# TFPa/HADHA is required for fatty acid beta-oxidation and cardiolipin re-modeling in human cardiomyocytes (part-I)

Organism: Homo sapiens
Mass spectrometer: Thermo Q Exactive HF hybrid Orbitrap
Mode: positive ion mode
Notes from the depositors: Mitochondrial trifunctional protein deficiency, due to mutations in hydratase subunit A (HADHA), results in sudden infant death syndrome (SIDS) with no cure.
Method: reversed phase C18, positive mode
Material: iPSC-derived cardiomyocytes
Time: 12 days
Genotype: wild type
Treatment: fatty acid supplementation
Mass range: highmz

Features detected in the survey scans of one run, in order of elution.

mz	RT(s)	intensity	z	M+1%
1345.833	352	2.2e5	1	74
1451.573	352	1.4e5	2	125
1520.034	352	1.4e5	-	-
1462.565	352	1.2e5	1	48
1836.343	352	1.2e5	1	74
1836.850	352	1.1e5	1	86
1319.819	352	9.0e4	1	63
1802.841	352	8.6e4	-	-
1496.574	352	8.0e4	1	84
1871.347	352	7.8e4	2	135
1448.140	352	7.7e4	1	72
1484.563	352	7.0e4	1	143
1333.151	352	6.7e4	-	-
1869.343	352	6.6e4	-	-
1883.359	352	6.6e4	2	177
1460.573	352	6.3e4	-	-
1326.069	352	6.3e4	1	97
1868.846	352	6.1e4	-	-
1473.566	352	6.0e4	1	100
1846.832	352	5.4e4	2	138
1426.563	352	5.4e4	-	-
1507.571	352	5.3e4	1	104
1440.580	352	4.5e4	-	-
1518.562	352	4.4e4	-	-
1833.831	352	4.2e4	-	-
1812.837	352	4.0e4	2	197
1927.350	352	3.8e4	-	-
1927.861	352	3.6e4	-	-
1484.157	353	2.3e5	1	37
1476.578	353	2.3e5	1	61
1487.575	353	1.4e5	1	70
1898.359	353	1.3e5	-	-
1488.063	353	1.2e5	-	-
1882.854	353	1.1e5	1	108
1498.571	353	1.0e5	-	-
1453.079	353	9.7e4	-	-
1894.858	353	9.6e4	-	-
1907.358	353	9.5e4	-	-
1826.850	353	9.4e4	2	173
1883.339	353	9.3e4	2	126
1511.599	353	9.0e4	-	-
1521.586	353	8.9e4	1	93
1510.073	353	8.1e4	2	181
1918.861	353	6.8e4	1	104
1815.856	353	6.6e4	2	149
1520.591	353	5.4e4	-	-
1323.852	353	5.4e4	1	77
1630.173	353	4.5e4	-	-
1632.189	353	4.5e4	-	-
1886.364	353	1.9e5	1	86
1512.579	353	1.6e5	-	-
1415.002	353	1.3e5	1	110
1608.197	353	1.2e5	1	94
1498.148	353	1.2e5	1	93
1909.379	353	9.5e4	-	-
1465.588	353	9.3e4	-	-
1907.875	353	9.2e4	1	109
1499.596	353	7.6e4	1	45
1493.116	353	6.6e4	-	-
1829.865	353	6.3e4	-	-
1933.859	353	3.9e4	-	-
1930.358	353	3.6e4	-	-
1381.079	353	2.6e4	-	-
1595.140	354	2.1e5	1	48
1490.600	354	1.5e5	1	76
1529.201	354	1.2e5	-	-
1897.865	354	1.2e5	-	-
1597.259	354	1.1e5	1	107
1929.885	354	7.5e4	-	-
1453.881	354	7.1e4	1	89
1455.313	354	5.9e4	-	-
1561.058	354	4.2e4	-	-
1558.018	354	2.9e4	-	-
1910.855	354	1.5e5	1	116
1535.597	354	1.3e5	-	-
1840.864	354	1.2e5	2	186
1677.258	354	7.6e4	-	-
1546.591	354	7.0e4	-	-
1489.579	354	6.1e4	-	-
1470.105	354	4.7e4	-	-
1572.145	354	4.4e4	-	-
1569.630	354	3.8e4	-	-
1542.069	355	1.4e5	-	-
1899.359	355	1.2e5	2	145
1518.267	355	7.4e4	1	73
1616.205	355	2.2e5	1	103
1487.193	355	1.8e5	1	99
1889.366	355	1.8e5	1	131
1504.338	355	1.5e5	1	94
1523.582	355	1.4e5	1	67
1921.879	355	1.3e5	1	119
1503.884	355	1.2e5	1	89
1380.871	355	1.1e5	1	32
1513.583	355	8.7e4	-	-
1534.570	355	7.5e4	-	-
1594.133	356	2.1e5	-	-
1911.372	356	1.7e5	1	121
1529.627	356	1.7e5	1	126
1560.197	356	1.6e5	1	52
1329.864	356	1.5e5	1	80
1536.587	356	8.2e4	-	-
1510.159	356	7.8e4	-	-
1547.586	356	6.7e4	1	124
1506.615	356	5.1e4	-	-
1486.116	356	2.3e5	1	53
1537.586	356	2.1e5	1	72
1519.132	356	2.1e5	1	87
1514.587	356	1.9e5	1	140
1543.069	356	1.8e5	-	-
1889.862	356	1.7e5	2	135
1926.876	356	1.6e5	1	87
1929.891	356	1.6e5	-	-
1547.250	356	1.4e5	-	-
1898.865	356	1.4e5	-	-
1925.368	356	1.3e5	2	119
1932.383	356	1.2e5	-	-
1935.375	356	1.1e5	1	94
1587.150	356	1.1e5	-	-
1564.052	356	7.9e4	1	71
1936.857	356	7.6e4	-	-
1433.113	356	7.0e4	-	-
1561.590	356	6.2e4	-	-
1559.582	356	5.0e4	-	-
1639.183	356	4.1e4	-	-
1570.634	356	3.8e4	-	-
1570.048	357	1.9e5	1	89
1941.880	357	1.0e5	1	109
1487.094	357	9.8e4	-	-
1550.590	357	9.2e4	2	174
1626.242	357	6.8e4	1	95
1946.868	357	6.8e4	-	-
1871.389	357	4.9e4	-	-
1525.089	357	1.6e5	-	-
1555.617	357	1.5e5	1	73
1911.901	357	1.3e5	-	-
1930.388	357	1.2e5	2	127
1923.907	357	1.1e5	2	123
1536.636	357	1.0e5	-	-
1938.887	357	9.4e4	1	99
1552.612	357	8.9e4	1	139
1883.898	357	7.6e4	-	-
1597.064	357	7.1e4	-	-
1563.598	357	4.2e4	-	-
1931.898	357	1.4e5	1	85
1519.622	357	1.2e5	2	145
1934.414	357	1.2e5	-	-
1521.902	357	1.2e5	1	87
1574.086	357	1.2e5	1	112
1925.405	357	1.1e5	-	-
1943.387	357	1.1e5	1	88
1579.118	357	1.0e5	-	-
1547.067	357	9.7e4	-	-
1946.395	357	8.2e4	1	85
1564.598	357	7.1e4	-	-
1507.617	357	6.8e4	-	-
1495.887	357	5.9e4	1	89
1957.369	357	5.7e4	-	-
1955.875	357	5.5e4	-	-
1963.902	357	5.1e4	-	-
1958.397	357	5.0e4	-	-
1969.874	357	4.9e4	1	88
1974.859	357	4.4e4	1	111
1972.890	357	4.3e4	-	-
1987.381	357	3.7e4	-	-
1590.084	357	3.4e4	1	152
1577.113	358	8.2e4	1	141
1577.609	358	4.4e4	2	262
1600.621	358	3.8e4	2	185
1567.190	358	2.3e5	1	54
1549.167	358	1.5e5	-	-
1488.120	358	1.0e5	1	63
1604.139	358	8.5e4	-	-
1550.653	358	8.4e4	-	-
1537.643	358	7.1e4	-	-
1950.429	358	7.0e4	-	-
1614.086	358	6.6e4	1	85
1948.910	358	6.6e4	1	112
1926.928	358	6.3e4	-	-
1958.895	358	5.7e4	-	-
1585.662	358	4.5e4	-	-
1575.604	358	4.4e4	2	232
1986.886	358	4.1e4	-	-
1600.109	358	3.9e4	-	-
1674.044	358	3.3e4	-	-
1525.635	358	3.3e4	-	-
1638.079	358	2.9e4	-	-
1995.403	358	2.8e4	-	-
1588.168	358	1.6e5	1	102
1570.144	358	1.1e5	1	102
1602.140	358	1.0e5	-	-
1592.087	358	7.1e4	1	102
1554.663	358	7.0e4	-	-
1947.941	358	6.9e4	-	-
1546.060	358	6.9e4	-	-
1618.095	358	6.5e4	-	-
1509.095	358	6.4e4	1	109
1951.926	358	6.0e4	-	-
1556.663	358	5.3e4	-	-
1572.657	358	5.1e4	1	110
1597.140	358	5.0e4	-	-
1213.345	358	4.5e4	2	89
1570.657	358	4.5e4	2	260
1968.918	358	4.4e4	-	-
1494.171	358	4.1e4	-	-
1641.115	358	3.9e4	1	113
1620.085	358	3.9e4	-	-
1754.293	358	3.6e4	1	115
1699.072	358	3.4e4	1	119
1781.314	358	3.1e4	-	-
1539.652	358	3.1e4	-	-
1956.943	359	5.6e4	1	128
1624.150	359	4.9e4	1	82
1939.428	359	4.7e4	-	-
1961.456	359	4.0e4	-	-
1211.846	359	3.6e4	-	-
1669.111	359	3.5e4	-	-
1662.093	359	3.1e4	-	-
1610.140	359	7.5e4	-	-
1603.139	359	8.5e4	-	-
1644.114	359	5.6e4	-	-
1605.166	359	7.1e4	-	-
1595.248	360	1.7e5	1	99
1585.130	360	1.2e5	-	-
1559.206	360	1.0e5	-	-
1578.701	360	6.4e4	-	-
1554.218	360	4.9e4	-	-
1225.355	360	4.8e4	2	108
1940.948	360	4.3e4	-	-
1647.160	360	4.0e4	-	-
1638.156	360	3.8e4	-	-
1688.111	360	3.5e4	-	-
1221.888	360	3.4e4	-	-
1943.447	360	2.7e4	-	-
1574.717	360	6.5e4	-	-
1219.892	360	2.5e4	-	-
1203.426	360	1.1e5	2	77
1609.186	360	6.3e4	-	-
1953.951	360	6.1e4	-	-
1575.698	360	5.2e4	-	-
1583.680	360	5.1e4	-	-
1556.681	360	4.6e4	2	163
1636.168	360	4.3e4	-	-
1986.993	360	3.7e4	1	129
1255.850	360	3.6e4	-	-
1227.455	360	3.5e4	2	150
1780.309	360	3.4e4	-	-
1645.313	360	3.1e4	-	-
1636.634	360	3.0e4	-	-
1221.382	360	5.4e4	-	-
1681.219	360	3.7e4	-	-
1614.651	360	3.7e4	-	-
1694.136	360	3.0e4	-	-
1585.706	360	6.5e4	-	-
1574.691	360	6.3e4	-	-
1232.904	360	4.4e4	-	-
1720.118	360	2.8e4	-	-
1244.915	361	7.6e4	2	156
1202.923	361	7.2e4	-	-
1960.981	361	6.2e4	1	99
1226.865	361	5.8e4	-	-
1632.686	361	5.6e4	-	-
1214.348	361	5.6e4	-	-
1965.965	361	5.5e4	-	-
1597.731	361	5.2e4	-	-
1997.986	361	4.8e4	-	-
1649.134	361	4.3e4	-	-
1251.826	361	3.8e4	-	-
1737.091	361	3.2e4	-	-
1273.810	361	3.1e4	-	-
1215.931	361	1.9e5	2	149
1230.381	361	6.8e4	1	114
1231.903	361	5.7e4	2	93
1612.147	361	4.9e4	-	-
1985.482	361	4.6e4	2	185
1557.680	361	4.6e4	-	-
1555.125	361	4.4e4	-	-
1645.112	361	4.3e4	-	-
1949.953	361	4.3e4	-	-
1961.460	361	4.0e4	-	-
1951.983	361	4.0e4	1	125
1635.667	361	3.9e4	-	-
1257.840	361	3.8e4	-	-
1268.363	361	3.4e4	2	118
1579.681	361	1.5e5	1	115
1627.698	361	1.4e5	-	-
1592.693	361	1.3e5	-	-
1586.138	361	1.3e5	1	61
1608.653	361	9.3e4	-	-
1571.179	361	9.2e4	-	-
1956.970	361	6.8e4	-	-
1566.672	361	6.1e4	-	-
1624.692	361	5.9e4	1	109
1967.469	361	5.8e4	1	84
1551.659	361	5.7e4	-	-
1706.113	361	5.6e4	-	-
1538.657	361	5.6e4	1	77
1967.967	361	5.6e4	-	-
1577.471	361	5.0e4	-	-
1666.188	361	4.7e4	1	76
1274.397	361	4.7e4	2	141
1723.098	361	4.7e4	-	-
1955.465	361	4.6e4	2	131
1276.392	361	4.5e4	2	118
1292.343	361	4.2e4	-	-
1957.456	361	4.2e4	-	-
1645.184	361	4.0e4	-	-
1237.871	361	4.0e4	-	-
1662.664	361	4.0e4	2	140
1568.201	361	2.0e5	1	112
1568.686	361	1.7e5	2	130
1573.271	361	1.7e5	1	103
1650.165	361	1.1e5	1	107
1985.500	361	7.9e4	1	74
1572.660	361	7.1e4	-	-
1639.201	361	6.9e4	1	149
1633.683	361	6.5e4	2	108
1562.659	361	6.4e4	1	79
1970.974	361	6.3e4	1	107
1227.362	361	6.1e4	2	106
1639.721	361	6.0e4	2	171
1962.493	361	6.0e4	2	170
1264.871	361	5.8e4	-	-
1944.960	361	5.7e4	1	89
1555.189	361	5.7e4	1	121
1675.151	361	5.6e4	-	-
1679.215	361	5.4e4	-	-
1577.682	361	5.3e4	1	93
1586.718	361	5.2e4	-	-
1981.938	361	4.6e4	-	-
1559.661	361	4.5e4	-	-
1959.441	361	4.0e4	2	161
1965.480	361	3.9e4	2	156
1990.477	361	3.1e4	2	236
1748.123	361	2.8e4	1	124
1258.923	361	2.7e4	-	-
1656.172	362	2.3e5	1	97
1233.388	362	2.0e5	2	122
1238.365	362	1.0e5	2	117
1621.152	362	8.7e4	1	123
1977.976	362	8.6e4	1	92
1230.885	362	8.6e4	-	-
1611.741	362	6.9e4	2	174
1214.849	362	6.3e4	2	109
1700.133	362	5.3e4	-	-
1610.143	362	5.0e4	-	-
1252.366	362	4.1e4	-	-
1738.084	362	3.7e4	-	-
1290.857	362	3.3e4	-	-
1252.833	362	3.3e4	-	-
1217.920	362	1.6e5	2	94
1594.668	362	1.2e5	2	130
1629.676	362	1.1e5	1	53
1583.663	362	1.1e5	1	75
1593.687	362	1.1e5	-	-
1572.673	362	9.9e4	1	68
1219.380	362	9.7e4	2	136
1683.193	362	9.2e4	1	98
1988.940	362	8.9e4	-	-
1570.688	362	8.8e4	-	-
1975.500	362	8.7e4	-	-
1986.987	362	8.7e4	-	-
1994.966	362	7.8e4	-	-
1590.708	362	7.8e4	2	191
1246.907	362	7.5e4	2	120
1724.080	362	7.3e4	1	78
1663.185	362	7.2e4	-	-
1978.476	362	6.9e4	-	-
1634.665	362	6.8e4	-	-
1971.475	362	6.6e4	1	80
1674.170	362	6.4e4	-	-
1997.501	362	6.3e4	-	-
1671.168	362	6.1e4	-	-
1664.151	362	6.0e4	1	91
1957.963	362	6.0e4	-	-
1992.994	362	6.0e4	-	-
1968.967	362	5.9e4	-	-
1701.081	362	5.8e4	1	98
1650.646	362	5.7e4	2	214
1647.143	362	5.3e4	2	110
1983.467	362	5.3e4	2	141
1677.177	362	5.2e4	1	113
1668.153	362	4.8e4	-	-
1250.882	362	4.8e4	2	129
1216.360	362	4.6e4	2	104
1637.660	362	4.6e4	-	-
1244.390	362	4.6e4	-	-
1666.629	362	4.4e4	-	-
1705.114	362	4.3e4	-	-
1213.866	362	4.2e4	-	-
1661.660	362	4.0e4	-	-
1221.904	362	3.9e4	-	-
1261.878	362	3.8e4	2	203
1602.703	363	1.9e5	1	108
1613.689	363	1.8e5	1	69
1610.242	363	1.7e5	1	91
1353.864	363	1.6e5	1	86
1546.121	363	1.5e5	1	87
1600.726	363	1.2e5	1	66
1654.193	363	9.9e4	1	109
1644.137	363	7.4e4	1	126
